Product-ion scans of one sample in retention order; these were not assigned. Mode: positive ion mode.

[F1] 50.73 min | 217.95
|m/z|rel_int|
|---|---|
|201.0505|21|
|200.0789|28|
|198.9847|28|
|191.1542|12|
|189.0501|9|
|173.0403|100|
|171.0590|16|
|159.0448|12|
|157.0354|10|
|144.9389|11|
|141.0836|9|
|129.0884|13|
|85.0143|10|
|80.9308|15|

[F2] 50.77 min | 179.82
|m/z|rel_int|
|---|---|
|162.0186|24|
|161.0263|28|
|152.1534|5|
|148.1758|4|
|147.0924|12|
|138.0429|4|
|137.0358|12|
|135.9827|21|
|135.0078|7|
|133.0034|28|
|120.0616|6|
|119.0350|13|
|105.0484|6|
|100.9828|100|

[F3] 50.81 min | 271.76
|m/z|rel_int|
|---|---|
|254.1849|9|
|253.0572|25|
|239.2002|9|
|227.1337|13|
|224.9898|100|
|214.0921|29|
|213.0619|5|
|210.9525|13|
|203.1322|64|
|181.0983|12|
|134.9900|70|
|125.1379|5|
|111.0113|21|
|103.9905|11|

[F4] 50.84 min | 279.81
|m/z|rel_int|
|---|---|
|261.0420|22|
|249.1651|4|
|247.0668|4|
|235.0717|9|
|232.9124|17|
|221.1295|41|
|219.0496|8|
|205.0054|100|
|191.1934|4|
|181.0323|5|
|167.0331|5|
|152.9933|4|
|151.0252|5|
|149.0191|23|

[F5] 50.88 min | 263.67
|m/z|rel_int|
|---|---|
|246.1297|45|
|244.9959|100|
|231.1414|17|
|228.0336|27|
|219.1548|25|
|217.0129|48|
|205.1877|32|
|203.1699|47|
|202.1656|23|
|195.1033|33|
|165.0247|16|
|150.9963|30|
|134.9963|32|
|118.0372|71|

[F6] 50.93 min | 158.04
|m/z|rel_int|
|---|---|
|140.9913|19|
|139.0596|14|
|130.1187|5|
|129.0137|3|
|125.9767|3|
|125.0854|44|
|114.1219|6|
|111.1364|11|
|110.0852|3|
|98.9502|3|
|90.9765|100|
|89.0886|62|
|78.9671|12|

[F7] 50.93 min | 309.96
|m/z|rel_int|
|---|---|
|292.0767|40|
|291.0882|100|
|278.1922|24|
|277.2578|85|
|265.1472|32|
|264.0767|18|
|263.0082|49|
|251.0902|47|
|249.2455|28|
|240.9624|29|
|221.1600|61|
|170.0979|26|
|165.0111|25|
|111.0333|18|

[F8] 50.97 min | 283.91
|m/z|rel_int|
|---|---|
|266.0777|43|
|265.0787|79|
|251.1342|100|
|247.1268|21|
|238.9085|90|
|237.0731|66|
|225.0362|32|
|223.1162|35|
|211.0677|28|
|207.0836|25|
|197.1651|47|
|195.2002|26|
|178.9800|19|
|165.1023|55|

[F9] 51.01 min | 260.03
|m/z|rel_int|
|---|---|
|243.0323|12|
|242.0726|33|
|241.0557|44|
|227.0722|32|
|215.1976|14|
|213.1132|50|
|201.0556|31|
|200.0201|16|
|199.0698|29|
|192.0650|14|
|191.0527|100|
|188.1337|12|
|187.1137|13|
|154.9050|16|

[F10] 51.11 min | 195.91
|m/z|rel_int|
|---|---|
|179.0921|21|
|178.0561|47|
|177.1232|98|
|167.1475|15|
|164.1290|22|
|163.0805|100|
|150.9899|16|
|149.0110|35|
|139.0633|26|
|137.0381|21|
|135.1012|54|
|134.0751|29|
|120.9106|28|
|80.9119|24|

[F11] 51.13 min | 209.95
|m/z|rel_int|
|---|---|
|193.1732|18|
|192.0178|100|
|191.0525|99|
|178.2003|15|
|177.1055|95|
|166.0800|15|
|165.0873|24|
|163.1603|30|
|151.1227|28|
|149.0066|34|
|146.0883|56|
|135.1328|23|
|111.0873|15|
|93.1005|13|

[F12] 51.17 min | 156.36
|m/z|rel_int|
|---|---|
|139.1232|30|
|137.9539|4|
|125.1114|56|
|110.1048|100|
|99.8932|3|
|97.1059|4|
|85.1016|7|
|78.9399|15|
|73.0574|2|

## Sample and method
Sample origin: Mus musculus
Acquired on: LTQ FT
Sample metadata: material: motor pool tissue section; time: embryonic day 12.5
Dataset: mouse embryo tissue section nanoDESI data dependent collection
